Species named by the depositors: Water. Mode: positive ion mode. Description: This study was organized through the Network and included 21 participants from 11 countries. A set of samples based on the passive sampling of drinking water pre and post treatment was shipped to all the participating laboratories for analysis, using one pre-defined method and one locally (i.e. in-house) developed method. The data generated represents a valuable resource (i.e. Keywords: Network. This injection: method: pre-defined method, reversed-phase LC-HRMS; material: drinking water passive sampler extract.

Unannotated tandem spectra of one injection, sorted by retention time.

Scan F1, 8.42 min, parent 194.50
            Peak m/z    RelativeIntensity
             65.0361                    7
             67.9331                    4
             72.0415                    7
             72.0475                    3
             77.0374                    5
             90.9010                    2
             90.9036                    3
             91.0530                   75
             92.0531                    4
             92.0571                    5
             92.8995                    3
            100.0739                    4
            108.9606                    3
            119.0472                  100
            120.0497                    6
            120.0528                    7
            131.9254                    2
            135.0413                    3
            135.0429                    3
            135.0462                    4
            149.0249                    3
            192.1371                   24

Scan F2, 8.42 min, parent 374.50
            Peak m/z    RelativeIntensity
             71.0346                   34
             73.0326                   15
             88.0590                   37
             88.0630                   53
             90.0584                   17
             90.0610                   16
            105.0865                   14
            177.0429                  100
            179.0284                   13
            179.0398                   97
            179.0511                   19
            181.0346                   28
            181.0422                   20
            232.0471                   14
            285.0449                   17
            285.0497                   13
            338.0469                   13
            338.0495                   13
            353.1314                   15
            353.1367                   18
            353.1473                   16
            353.1526                   14

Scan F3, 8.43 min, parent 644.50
            Peak m/z    RelativeIntensity
            177.0447                   33
            179.0341                   35
            283.0504                   23
            285.0401                   35
            287.0464                   25
            336.0478                   27
            337.0466                   23
            338.0521                  100
            339.0487                   46
            340.0468                   71
            342.0317                   22
            342.0421                   27
            391.0451                   39
            392.0611                   23
            393.0392                   43
            444.0463                   27
            446.0460                   37

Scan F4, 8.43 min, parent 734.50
            Peak m/z    RelativeIntensity
            283.0480                   18
            285.0449                   30
            287.0417                   18
            336.0504                   59
            338.0469                  100
            340.0442                   81
            342.0421                   39
            389.0533                   25
            391.0507                   55
            393.0476                   55
            395.0468                   27
            442.0571                   21
            444.0552                   49
            446.0490                   58
            448.0471                   39
            450.0378                   13
            450.0468                   13
            495.0651                    7
            497.0600                   22
            499.0558                   27
            501.0524                   20
            503.0467                   10

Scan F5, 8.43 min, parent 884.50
            Peak m/z    RelativeIntensity
            445.0515                   58
            445.0575                   45
            446.0460                   56
            446.0519                   61
            446.0579                   66
            447.0475                   45
            472.5545                   47
            499.0526                   56
            499.0621                   52
            551.0573                   62
            551.0640                   58
            551.0706                   53
            552.0544                  100
            552.0610                   95
            553.0491                   83
            553.0558                   88
            553.0624                   96
            554.0513                   93
            555.0479                   45
            555.0578                   54
            606.0660                   49
            607.0527                   48

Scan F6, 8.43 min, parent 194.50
            Peak m/z    RelativeIntensity
             65.0381                    7
             67.0522                    2
             67.9328                    6
             71.0343                    3
             72.0436                    8
             77.0334                    4
             90.9020                    4
             91.0527                   73
             92.0555                   12
             92.8965                    2
             97.9654                    2
            100.0708                    3
            107.0458                    2
            108.9573                    4
            119.0469                  100
            120.0509                   12
            131.9267                    3
            135.0393                    4
            149.0211                    3
            192.1347                   27

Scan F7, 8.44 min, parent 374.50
            Peak m/z    RelativeIntensity
             71.0367                   47
             73.0323                   15
             88.0601                   44
             90.0594                   16
             91.0513                    9
            105.0862                   13
            107.0853                    9
            141.0665                    8
            177.0424                  100
            179.0412                   99
            181.0341                   31
            194.0673                   10
            230.0441                   10
            232.0423                   11
            283.0450                    9
            283.0522                   10
            285.0419                   17
            287.0410                   15
            336.0523                   10
            338.0488                   13
            340.0461                    9
            353.1413                   23

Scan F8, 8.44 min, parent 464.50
            Peak m/z    RelativeIntensity
             71.0367                   15
             88.0614                   22
            101.0567                   11
            105.0891                    8
            177.0387                   85
            179.0393                  100
            181.0360                   32
            194.0673                   11
            196.0669                    8
            230.0441                   19
            232.0402                   22
            234.0384                   13
            283.0427                   24
            285.0419                   36
            287.0410                   31
            336.0523                   19
            338.0488                   30
            340.0409                   26
            342.0362                    8
            342.0467                    9
            391.0388                    8
            393.0524                   10

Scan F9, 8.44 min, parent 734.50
            Peak m/z    RelativeIntensity
            283.0474                   24
            285.0443                   34
            287.0410                   23
            336.0497                   64
            338.0462                  100
            340.0435                   79
            342.0440                   45
            389.0470                   17
            389.0526                   26
            391.0499                   58
            393.0468                   57
            395.0460                   28
            442.0474                   12
            442.0563                   21
            444.0544                   54
            446.0511                   62
            448.0493                   37
            450.0430                   14
            497.0560                   23
            499.0549                   23
            501.0515                   21
            503.0458                   13

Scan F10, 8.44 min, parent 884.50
            Peak m/z    RelativeIntensity
            444.0544                   50
            445.0537                   56
            446.0452                   61
            447.0556                   45
            448.0583                   36
            471.5515                   49
            472.5536                   52
            473.5538                   36
            499.0581                   64
            500.0606                   38
            501.0484                   37
            550.0536                   37
            551.0630                   59
            552.0601                  100
            553.0615                   96
            554.0571                   79
            555.0569                   50
            604.0562                   33
            605.0620                   50
            606.0581                   53
            607.0586                   54
            608.0530                   33

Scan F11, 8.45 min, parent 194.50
            Peak m/z    RelativeIntensity
             65.0382                    8
             67.9318                    4
             67.9353                    5
             72.0389                    3
             72.0425                    8
             72.0449                    7
             72.0473                    4
             77.0373                    4
             90.8994                    3
             91.0528                   88
             92.0529                    7
             92.0569                    6
             92.0610                    4
            100.0723                    4
            108.9604                    4
            119.0470                  100
            120.0495                    9
            120.0572                    4
            135.0427                    6
            149.0195                    4
            192.1368                   26
            192.1427                   15

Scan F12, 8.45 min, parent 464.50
            Peak m/z    RelativeIntensity
             71.0368                   11
             88.0615                   21
             90.0609                    8
            101.0568                   15
            177.0407                  100
            177.0538                   19
            179.0414                   77
            181.0381                   30
            194.0675                    9
            196.0631                    9
            230.0486                   17
            232.0425                   19
            234.0364                   11
            283.0523                   24
            285.0469                   35
            287.0484                   22
            289.0354                   10
            336.0551                   18
            338.0516                   26
            340.0515                   28
            342.0521                   10

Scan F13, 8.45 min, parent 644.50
            Peak m/z    RelativeIntensity
            177.0426                   47
            179.0414                   41
            283.0500                   27
            285.0493                   43
            287.0436                   39
            336.0525                   33
            337.0513                   30
            338.0516                  100
            339.0482                   44
            340.0515                   72
            342.0443                   25
            391.0557                   47
            392.0522                   21
            393.0499                   39
            444.0457                   26
            446.0544                   31
            446.0663                   25
            448.0496                   24

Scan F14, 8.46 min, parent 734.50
            Peak m/z    RelativeIntensity
            283.0476                   20
            285.0445                   32
            287.0412                   23
            336.0525                   62
            338.0490                  100
            340.0437                   89
            342.0417                   44
            389.0583                   23
            391.0501                   63
            393.0471                   61
            395.0462                   29
            442.0536                   18
            442.0595                   20
            444.0547                   55
            446.0514                   53
            448.0496                   37
            450.0462                   14
            495.0613                    7
            497.0562                   21
            499.0552                   24
            501.0518                   22
            503.0461                   10

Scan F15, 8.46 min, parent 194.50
            Peak m/z    RelativeIntensity
             65.0368                    7
             67.9315                    7
             67.9338                    5
             72.0410                   10
             72.0434                    6
             72.0470                    4
             77.0357                    4
             90.9004                    5
             91.0524                  100
             92.0511                    4
             92.0565                    7
            100.0733                    4
            100.0761                    4
            108.9599                    5
            119.0465                   98
            120.0490                   10
            120.0536                   11
            135.0405                    4
            135.0454                    4
            192.1263                    9
            192.1381                   34
            192.1498                    5

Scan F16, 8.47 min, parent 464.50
            Peak m/z    RelativeIntensity
             71.0353                   12
             88.0624                   21
            101.0578                    8
            105.0888                    8
            177.0401                  100
            179.0388                   87
            181.0355                   30
            194.0648                    8
            196.0644                    8
            230.0435                   17
            232.0374                   17
            234.0399                    8
            283.0419                   16
            285.0436                   40
            287.0451                   20
            289.0440                    8
            336.0540                   16
            338.0454                   29
            340.0426                   25
            342.0380                   10
            391.0573                    7
            393.0403                    8

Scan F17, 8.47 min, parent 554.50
            Peak m/z    RelativeIntensity
             71.0353                   31
            177.0401                   76
            179.0369                   52
            181.0355                   21
            232.0417                   24
            283.0467                   39
            285.0460                   62
            286.0446                   19
            287.0427                   34
            336.0462                   44
            337.0503                   19
            338.0428                   96
            339.0524                   29
            340.0453                  100
            342.0354                   24
            342.0458                   24
            391.0462                   57
            393.0431                   31
            395.0479                   19
            444.0563                   21
            446.0530                   21
            448.0482                   22

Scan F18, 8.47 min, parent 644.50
            Peak m/z    RelativeIntensity
            177.0419                   35
            179.0369                   27
            285.0483                   49
            287.0427                   30
            336.0462                   36
            337.0528                   25
            338.0480                  100
            339.0446                   57
            340.0426                   64
            342.0354                   29
            391.0434                   33
            392.0398                   32
            393.0515                   49
            444.0563                   24
            445.0526                   19
            446.0441                   30
            446.0590                   30

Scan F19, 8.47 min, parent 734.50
            Peak m/z    RelativeIntensity
            283.0490                   26
            285.0436                   36
            287.0427                   23
            336.0514                   65
            338.0454                  100
            340.0426                   97
            342.0406                   43
            389.0544                   26
            391.0490                   67
            393.0459                   63
            395.0450                   31
            442.0552                   25
            444.0533                   58
            446.0471                   58
            446.0530                   60
            448.0482                   47
            450.0449                   15
            495.0568                   10
            497.0548                   24
            499.0537                   31
            501.0503                   23
            503.0478                   14

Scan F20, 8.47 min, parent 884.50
            Peak m/z    RelativeIntensity
            444.0563                   42
            445.0526                   54
            446.0500                   67
            447.0515                   41
            448.0482                   36
            471.5626                   40
            472.5402                   35
            472.5555                   51
            473.5495                   45
            498.0522                   34
            499.0474                   55
            500.0562                   36
            550.0688                   34
            551.0584                   68
            552.0555                  100
            553.0568                   93
            554.0624                   75
            555.0522                   47
            605.0640                   51
            606.0602                   64
            607.0537                   59
            608.0620                   34

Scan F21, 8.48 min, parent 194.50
            Peak m/z    RelativeIntensity
             65.0369                    7
             67.9315                    4
             72.0435                    8
             72.0471                    4
             90.8991                    4
             90.9032                    7
             91.0525                  100
             92.0526                    5
             92.0580                    7
            100.0720                    4
            100.0734                    4
            108.9586                    4
            108.9630                    3
            119.0466                   83
            120.0476                   10
            120.0522                   12
            120.0568                    6
            131.9280                    4
            135.0406                    4
            192.1245                    5
            192.1343                   19
            192.1480                    4

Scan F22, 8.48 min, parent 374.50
            Peak m/z    RelativeIntensity
             71.0354                   52
             73.0322                   21
             88.0612                   57
             90.0606                   19
            105.0860                   14
            107.0865                   10
            177.0402                   99
            179.0390                  100
            181.0357                   46
            230.0458                   11
            232.0440                   10
            283.0445                   15
            283.0587                   19
            285.0414                   22
            286.2190                   10
            287.0381                   12
            336.0490                   18
            338.0430                   18
            340.0480                   14
            353.1432                   35
            354.1433                   12

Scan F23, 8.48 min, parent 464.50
            Peak m/z    RelativeIntensity
             71.0366                   18
             88.0625                   25
             90.0565                   10
            101.0565                   11
            105.0874                   12
            177.0402                  100
            179.0371                   99
            181.0357                   32
            196.0626                    9
            230.0394                   17
            232.0440                   21
            234.0358                   14
            283.0445                   24
            283.0540                   17
            285.0461                   41
            287.0405                   21
            336.0387                   10
            336.0516                   13
            338.0482                   30
            340.0480                   22
            342.0355                   13
            342.0460                   12

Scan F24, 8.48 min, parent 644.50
            Peak m/z    RelativeIntensity
            177.0402                   34
            179.0390                   28
            283.0468                   31
            285.0485                   44
            287.0429                   28
            336.0516                   27
            337.0478                   21
            338.0456                  100
            339.0499                   42
            340.0428                   68
            341.0424                   18
            342.0460                   21
            391.0491                   38
            392.0567                   18
            393.0461                   38
            395.0508                   16
            444.0595                   25
            446.0532                   27
            448.0514                   19

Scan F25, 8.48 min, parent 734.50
            Peak m/z    RelativeIntensity
            283.0468                   22
            285.0414                   29
            287.0405                   20
            336.0490                   64
            338.0456                  100
            340.0428                   80
            342.0407                   42
            389.0545                   28
            391.0491                   69
            393.0461                   65
            395.0452                   30
            442.0584                   26
            444.0535                   59
            446.0502                   66
            448.0454                   43
            450.0481                   16
            495.0632                    9
            497.0550                   24
            499.0539                   31
            501.0505                   26
            503.0448                   13
            503.0543                   11

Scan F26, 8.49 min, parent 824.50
            Peak m/z    RelativeIntensity
            338.0456                   41
            340.0428                   26
            391.0519                   46
            393.0488                   42
            442.0554                   32
            444.0535                   91
            446.0532                   86
            448.0514                   52
            450.0391                   20
            495.0601                   26
            497.0581                   86
            499.0539                  100
            501.0505                   74
            503.0543                   28
            550.0491                   26
            551.0652                   28
            552.0524                   40
            553.0570                   21
            554.0427                   20
            554.0560                   25
            605.0607                   27
            607.0678                   18

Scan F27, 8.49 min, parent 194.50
            Peak m/z    RelativeIntensity
             65.0370                    6
             67.9316                    6
             67.9351                    5
             71.0343                    5
             72.0400                    6
             72.0424                    9
             77.0371                    8
             90.8992                    4
             90.9033                    7
             91.0526                   96
             92.0554                    6
             92.0581                    4
            100.0763                    4
            108.9602                    6
            119.0468                  100
            120.0461                    6
            120.0508                   11
            120.0539                    8
            135.0424                    5
            192.1345                   31
            192.1384                   27
            192.1462                    7

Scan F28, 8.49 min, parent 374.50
            Peak m/z    RelativeIntensity
             71.0343                   53
             73.0335                   15
             75.0250                    7
             88.0613                   58
             90.0567                   17
            105.0890                   12
            107.0881                    8
            124.0382                    8
            177.0404                  100
            179.0391                   84
            181.0377                   32
            230.0460                   13
            232.0485                    8
            283.0400                    9
            285.0416                   17
            286.2169                   10
            287.0479                   10
            336.0467                    8
            338.0458                   15
            340.0379                    7
            353.1436                   16

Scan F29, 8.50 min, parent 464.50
            Peak m/z    RelativeIntensity
             71.0367                   12
             88.0627                   16
             90.0580                    6
            101.0566                    9
            177.0422                  100
            179.0391                   94
            181.0396                   24
            194.0691                    8
            196.0647                   10
            230.0439                   13
            232.0464                   16
            234.0360                    7
            283.0495                   20
            285.0464                   34
            287.0431                   21
            289.0396                    8
            336.0493                   16
            338.0510                   27
            340.0431                   24
            342.0436                   10
            391.0550                    8
            393.0492                    8

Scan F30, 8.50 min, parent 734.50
            Peak m/z    RelativeIntensity
            283.0471                   23
            285.0440                   34
            287.0431                   24
            336.0519                   68
            338.0458                  100
            340.0457                   89
            342.0436                   43
            389.0521                   23
            389.0576                   23
            391.0494                   63
            393.0464                   64
            395.0455                   31
            442.0587                   24
            444.0539                   55
            446.0536                   57
            448.0487                   40
            450.0454                   17
            497.0585                   25
            499.0543                   27
            501.0540                   26
            503.0483                   13
            503.0547                   12

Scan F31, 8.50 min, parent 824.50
            Peak m/z    RelativeIntensity
            336.0467                   23
            336.0596                   24
            338.0484                   46
            340.0431                   37
            391.0467                   38
            393.0492                   37
            444.0539                   75
            446.0565                   79
            448.0458                   37
            497.0585                   78
            499.0574                  100
            501.0572                   58
            503.0452                   22
            550.0628                   27
            551.0524                   22
            552.0528                   42
            552.0660                   41
            554.0597                   24
            603.0609                   24
            605.0577                   34
            607.0648                   25
            711.0663                   24

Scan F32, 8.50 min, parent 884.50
            Peak m/z    RelativeIntensity
            445.0472                   46
            446.0506                   61
            447.0491                   49
            472.5469                   43
            472.5530                   52
            499.0543                   51
            499.0606                   49
            551.0524                   59
            551.0623                   83
            551.0723                   47
            552.0561                  100
            553.0574                   99
            554.0397                   44
            554.0464                   81
            554.0597                   79
            554.0696                   52
            555.0595                   46
            605.0542                   49
            606.0539                   49
            606.0643                   50
            607.0508                   51
            607.0613                   50

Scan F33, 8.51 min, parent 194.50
            Peak m/z    RelativeIntensity
             65.0357                    5
             65.0380                    6
             67.9315                    6
             72.0410                    7
             72.0470                    4
             90.8977                    5
             90.8991                    5
             91.0524                   79
             92.0552                    5
             92.0566                    5
             92.8976                    5
            100.0761                    7
            108.9556                    5
            108.9600                    5
            119.0481                  100
            120.0521                   17
            131.9263                    5
            135.0389                    6
            135.0422                    5
            192.1342                   28
            192.1381                   29
            192.1499                    5

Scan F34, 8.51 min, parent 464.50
            Peak m/z    RelativeIntensity
             71.0353                   13
             88.0625                   17
            101.0550                   15
            177.0401                  100
            179.0389                   92
            181.0318                   36
            196.0684                   10
            230.0414                   15
            232.0375                   21
            234.0422                   10
            283.0492                   33
            285.0437                   40
            287.0380                   29
            336.0515                   22
            338.0455                   35
            340.0480                   29
            342.0433                   12
            393.0460                   13

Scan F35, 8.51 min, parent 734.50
            Peak m/z    RelativeIntensity
            283.0492                   23
            285.0461                   30
            287.0404                   25
            336.0490                   61
            338.0455                  100
            340.0428                   88
            342.0433                   40
            389.0573                   24
            391.0519                   66
            393.0488                   57
            395.0452                   27
            442.0583                   24
            444.0535                   55
            446.0502                   55
            448.0484                   39
            450.0480                   14
            495.0569                    9
            497.0581                   26
            499.0539                   28
            501.0536                   24
            503.0479                   12
            503.0543                   11

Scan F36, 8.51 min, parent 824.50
            Peak m/z    RelativeIntensity
            338.0455                   34
            340.0454                   24
            391.0463                   40
            393.0460                   33
            442.0672                   27
            444.0535                   78
            445.0498                   21
            446.0532                   84
            448.0514                   55
            495.0507                   22
            497.0518                   81
            499.0507                  100
            501.0505                   73
            503.0479                   26
            550.0557                   33
            551.0552                   26
            552.0524                   39
            552.0656                   33
            554.0526                   24
            605.0538                   25
            607.0504                   26

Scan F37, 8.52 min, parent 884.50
            Peak m/z    RelativeIntensity
            444.0535                   41
            445.0528                   58
            446.0442                   51
            446.0562                   55
            471.5566                   45
            472.5588                   45
            473.5466                   45
            499.0539                   56
            551.0552                   66
            551.0619                   63
            552.0557                   91
            552.0623                  100
            553.0471                   67
            553.0537                   94
            554.0526                   75
            554.0593                   87
            554.0725                   44
            555.0524                   48
            555.0591                   51
            605.0642                   42
            606.0638                   55
            607.0609                   51

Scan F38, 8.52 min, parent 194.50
            Peak m/z    RelativeIntensity
             65.0382                    7
             67.9329                    7
             67.9352                    4
             72.0413                    6
             72.0437                   11
             77.0360                    6
             90.9020                    7
             91.0527                   74
             92.0568                   10
            100.0750                    4
            100.0764                    4
            108.9573                    5
            108.9602                    5
            119.0484                  100
            120.0462                    5
            120.0493                    9
            120.0524                    6
            135.0408                    5
            135.0441                    4
            149.0227                    4
            192.1364                   28
            192.1481                    7

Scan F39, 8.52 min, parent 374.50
            Peak m/z    RelativeIntensity
             71.0356                   52
             73.0312                   19
             88.0614                   55
             90.0567                   19
             90.0608                   18
            105.0876                   13
            177.0385                   82
            177.0422                   81
            177.0535                   16
            179.0391                  100
            181.0320                   26
            181.0358                   22
            181.0396                   24
            230.0395                    9
            232.0441                   10
            283.0493                   12
            285.0367                   10
            285.0438                   18
            287.0334                    9
            338.0482                   11
            353.1380                   12
            353.1433                   16

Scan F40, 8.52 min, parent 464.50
            Peak m/z    RelativeIntensity
             71.0356                   17
             88.0614                   26
             90.0608                    9
            177.0403                  100
            179.0353                   99
            181.0358                   30
            194.0651                   11
            230.0438                   16
            232.0377                   23
            234.0402                   12
            283.0469                   28
            285.0486                   33
            287.0430                   24
            289.0395                   10
            336.0439                   21
            338.0482                   30
            340.0481                   27
            342.0408                   10
            391.0519                    9
            393.0404                   10

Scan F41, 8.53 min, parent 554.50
            Peak m/z    RelativeIntensity
             71.0344                   23
            177.0403                   73
            179.0372                   63
            181.0339                   25
            232.0441                   20
            283.0446                   44
            285.0438                   64
            287.0453                   46
            336.0542                   46
            337.0505                   27
            338.0482                  100
            339.0448                   40
            340.0455                   91
            341.0476                   22
            342.0460                   31
            391.0464                   42
            393.0488                   33
            444.0535                   23
            446.0383                   31
            446.0532                   29
            499.0538                   20

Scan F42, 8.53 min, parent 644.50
            Peak m/z    RelativeIntensity
            177.0403                   38
            179.0391                   39
            283.0517                   32
            285.0438                   51
            285.0510                   53
            287.0358                   27
            336.0542                   51
            337.0505                   27
            338.0456                  100
            339.0474                   65
            340.0429                   84
            341.0450                   23
            342.0408                   33
            391.0491                   45
            392.0483                   24
            393.0461                   44
            395.0396                   23
            444.0505                   30
            446.0502                   39

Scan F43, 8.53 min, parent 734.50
            Peak m/z    RelativeIntensity
            283.0469                   23
            285.0438                   35
            287.0430                   23
            336.0490                   63
            338.0456                  100
            340.0429                   84
            342.0408                   44
            389.0573                   21
            391.0491                   58
            393.0461                   55
            395.0452                   28
            442.0583                   19
            444.0535                   54
            446.0502                   56
            448.0453                   36
            448.0513                   35
            450.0420                   13
            497.0549                   22
            497.0612                   21
            499.0538                   25
            501.0504                   21
            503.0447                   10

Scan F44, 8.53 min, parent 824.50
            Peak m/z    RelativeIntensity
            336.0516                   43
            338.0456                   76
            340.0455                   62
            342.0382                   22
            389.0518                   37
            391.0491                   65
            393.0516                   61
            395.0396                   31
            442.0554                   36
            444.0565                  100
            446.0502                   96
            448.0483                   61
            450.0420                   23
            495.0631                   21
            497.0549                   66
            499.0538                   80
            501.0472                   49
            550.0688                   23
            551.0551                   26
            552.0489                   31
            552.0655                   28
            605.0535                   26

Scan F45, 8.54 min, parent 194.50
            Peak m/z    RelativeIntensity
             65.0359                    6
             65.0416                    2
             67.9340                    6
             71.0343                    3
             72.0436                    7
             77.0347                    3
             77.0396                    5
             90.9033                    6
             91.0527                   83
             92.0541                   10
             92.0609                    3
             92.8978                    4
            100.0721                    3
            107.0458                    2
            108.9573                    5
            119.0468                  100
            120.0508                   11
            131.9266                    4
            131.9346                    3
            135.0408                    6
            149.0192                    4
            192.1364                   31

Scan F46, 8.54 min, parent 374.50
            Peak m/z    RelativeIntensity
             71.0343                   52
             73.0311                   18
             75.0226                    6
             88.0640                   60
             90.0580                   25
            105.0876                   16
            177.0403                  100
            179.0410                   90
            181.0358                   29
            230.0437                    7
            232.0441                   11
            283.0446                   13
            285.0414                   19
            286.2119                    6
            287.0358                   14
            338.0430                   14
            340.0507                   14
            353.1433                   14

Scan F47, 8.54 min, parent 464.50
            Peak m/z    RelativeIntensity
             71.0343                   20
             88.0600                   21
             90.0580                    9
            101.0552                    8
            105.0890                   10
            177.0422                  100
            179.0391                   99
            181.0339                   27
            194.0671                    9
            196.0607                   12
            230.0459                   18
            232.0420                   25
            234.0359                    9
            234.0467                   10
            283.0446                   23
            285.0486                   40
            287.0429                   23
            336.0490                   16
            338.0456                   29
            340.0428                   27
            342.0434                   12
            391.0519                    8

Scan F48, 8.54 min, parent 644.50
            Peak m/z    RelativeIntensity
            177.0441                   44
            179.0391                   42
            283.0422                   24
            285.0462                   47
            287.0406                   28
            336.0516                   30
            337.0556                   19
            338.0430                  100
            339.0448                   31
            340.0428                   72
            342.0382                   29
            391.0547                   35
            393.0404                   35
            395.0452                   16
            444.0475                   23
            446.0472                   28
            448.0543                   16

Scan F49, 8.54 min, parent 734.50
            Peak m/z    RelativeIntensity
            283.0469                   21
            285.0438                   30
            287.0406                   23
            336.0516                   59
            338.0456                  100
            340.0428                   85
            342.0408                   41
            389.0518                   23
            391.0491                   59
            393.0460                   59
            395.0452                   29
            442.0583                   21
            442.0642                   15
            444.0535                   54
            446.0502                   53
            448.0483                   39
            450.0450                   12
            495.0631                    9
            497.0549                   23
            499.0538                   26
            501.0504                   23
            503.0479                   11

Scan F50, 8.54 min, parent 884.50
            Peak m/z    RelativeIntensity
            444.0505                   43
            444.0565                   47
            445.0438                   38
            445.0498                   52
            446.0502                   60
            446.0621                   43
            471.5535                   41
            472.5557                   54
            473.5497                   38
            499.0538                   56
            499.0601                   51
            551.0551                   64
            551.0618                   65
            552.0589                  100
            553.0536                   87
            554.0525                   67
            554.0624                   62
            555.0523                   49
            605.0571                   43
            606.0567                   49
            607.0502                   44
            607.0607                   47

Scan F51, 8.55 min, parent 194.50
            Peak m/z    RelativeIntensity
             65.0359                    5
             67.9340                    4
             72.0413                    8
             77.0372                    4
             90.9007                    7
             91.0527                   70
             92.0555                    4
             92.8965                    3
             93.0678                    3
             97.9668                    2
            100.0764                    5
            107.0473                    3
            108.9603                    5
            118.0639                    4
            119.0468                  100
            120.0493                   10
            131.9266                    4
            135.0441                    5
            140.9995                    2
            149.0176                    2
            149.0227                    4
            192.1365                   30

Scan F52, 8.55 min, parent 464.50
            Peak m/z    RelativeIntensity
             71.0356                   12
             88.0614                   21
             90.0581                    8
            177.0423                  100
            179.0373                   91
            181.0359                   29
            194.0672                    9
            196.0648                   11
            230.0460                   18
            232.0443                   22
            234.0382                   13
            283.0471                   26
            285.0440                   33
            287.0288                    8
            287.0455                   20
            336.0493                   17
            338.0510                   31
            340.0457                   30
            342.0436                   11
            342.0567                    8
            391.0494                    9
            393.0379                    7

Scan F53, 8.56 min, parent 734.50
            Peak m/z    RelativeIntensity
            283.0471                   22
            285.0440                   31
            287.0432                   22
            336.0519                   70
            338.0458                  100
            340.0431                   79
            342.0436                   38
            389.0521                   21
            391.0494                   56
            393.0463                   55
            395.0455                   25
            442.0527                   17
            442.0587                   22
            444.0538                   51
            446.0505                   53
            448.0487                   40
            450.0453                   13
            495.0541                    8
            497.0584                   21
            499.0542                   24
            501.0508                   22
            503.0451                   11

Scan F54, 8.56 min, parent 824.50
            Peak m/z    RelativeIntensity
            338.0484                   32
            340.0457                   23
            389.0521                   22
            391.0522                   45
            393.0491                   39
            395.0483                   21
            442.0616                   26
            444.0568                   83
            446.0475                   89
            448.0457                   47
            450.0394                   20
            495.0573                   19
            497.0584                   83
            499.0542                  100
            501.0508                   61
            503.0451                   31
            550.0627                   24
            551.0523                   21
            552.0593                   32
            554.0563                   19
            603.0504                   17
            605.0506                   28

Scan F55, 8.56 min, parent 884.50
            Peak m/z    RelativeIntensity
            446.0505                   54
            446.0565                   56
            472.5499                   57
            499.0511                   54
            551.0589                   78
            552.0527                   95
            552.0593                  100
            553.0474                   93
            553.0573                   99
            553.0607                   99
            553.0673                   89
            554.0529                   77
            554.0596                   91
            555.0494                   55
            579.5530                   51
            605.0576                   62
            605.0645                   64
            605.0714                   53
            606.0572                   64
            606.0641                   79
            606.0711                   55
            607.0577                   70

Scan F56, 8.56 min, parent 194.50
            Peak m/z    RelativeIntensity
             65.0371                    8
             67.9329                    5
             72.0449                    8
             77.0335                    4
             77.0373                    6
             77.0410                    4
             90.9007                    6
             91.0514                   85
             92.0529                    7
             92.0556                    7
            100.0723                    4
            108.9589                    5
            108.9618                    5
            119.0454                  100
            120.0494                   14
            135.0410                    5
            135.0443                    5
            135.0475                    4
            149.0212                    4
            192.1347                   27
            192.1386                   28
            192.1445                   15

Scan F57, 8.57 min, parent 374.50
            Peak m/z    RelativeIntensity
             71.0368                   36
             73.0324                   15
             75.0215                    9
             88.0615                   46
             90.0595                   14
            105.0892                   14
            124.0353                   11
            177.0406                  100
            179.0375                   92
            181.0361                   38
            230.0420                   11
            232.0402                   10
            283.0474                   14
            285.0396                   18
            285.0491                   18
            287.0482                   11
            336.0600                   11
            338.0462                   15
            338.0591                   13
            340.0382                   11
            340.0486                   12
            353.1439                   13

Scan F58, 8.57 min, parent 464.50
            Peak m/z    RelativeIntensity
             71.0344                   11
             88.0628                   15
            177.0406                  100
            179.0375                   82
            181.0361                   28
            194.0654                    8
            196.0630                   10
            230.0463                   16
            232.0423                   20
            234.0384                   10
            283.0474                   22
            285.0419                   32
            287.0387                   20
            336.0522                   14
            338.0514                   27
            340.0486                   20
            342.0492                   10
            391.0554                    7
            393.0439                   11
            395.0431                    7

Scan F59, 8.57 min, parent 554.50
            Peak m/z    RelativeIntensity
             71.0356                   22
            177.0425                   56
            179.0413                   60
            181.0361                   22
            283.0474                   25
            284.0474                   20
            285.0467                   61
            287.0339                   30
            287.0434                   31
            336.0548                   40
            337.0511                   19
            338.0462                  100
            338.0669                   30
            339.0428                   43
            340.0435                   77
            341.0430                   19
            342.0440                   25
            391.0498                   25
            393.0411                   27
            393.0551                   19
            444.0573                   26
            446.0510                   22

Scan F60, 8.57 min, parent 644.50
            Peak m/z    RelativeIntensity
            177.0425                   43
            179.0375                   45
            283.0450                   24
            285.0419                   56
            287.0434                   32
            336.0471                   26
            336.0600                   27
            337.0536                   22
            338.0462                  100
            339.0506                   42
            340.0435                   76
            341.0430                   26
            342.0362                   38
            391.0526                   34
            392.0518                   20
            393.0523                   40
            444.0454                   32
            446.0480                   41
            448.0432                   18

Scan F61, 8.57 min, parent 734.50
            Peak m/z    RelativeIntensity
            283.0474                   23
            285.0419                   30
            287.0387                   22
            287.0434                   22
            336.0522                   61
            338.0462                  100
            340.0435                   80
            342.0414                   40
            389.0552                   22
            391.0498                   63
            391.0666                    8
            393.0468                   57
            395.0431                   30
            442.0562                   22
            444.0513                   53
            446.0510                   54
            448.0462                   40
            450.0428                   14
            497.0558                   22
            499.0516                   27
            501.0482                   23
            503.0488                   11

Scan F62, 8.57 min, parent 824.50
            Peak m/z    RelativeIntensity
            336.0496                   29
            338.0462                   50
            340.0435                   44
            389.0552                   27
            391.0582                   61
            393.0411                   46
            395.0515                   29
            442.0562                   27
            444.0573                   83
            446.0540                  100
            448.0462                   45
            448.0581                   46
            495.0609                   33
            497.0558                   78
            499.0547                   93
            501.0545                   82
            503.0456                   31
            550.0566                   32
            551.0595                   27
            552.0599                   52
            554.0568                   29
            605.0616                   37

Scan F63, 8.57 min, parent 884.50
            Peak m/z    RelativeIntensity
            445.0506                   45
            446.0510                   64
            472.5443                   45
            472.5535                   42
            551.0529                   59
            551.0628                   63
            552.0500                   80
            552.0566                   90
            552.0632                   91
            553.0546                  100
            554.0502                   77
            554.0568                   84
            555.0500                   61
            605.0478                   46
            605.0582                   52
            605.0686                   44
            606.0579                   64
            606.0648                   46
            606.0718                   43
            607.0514                   45
            607.0583                   48
            607.0653                   55
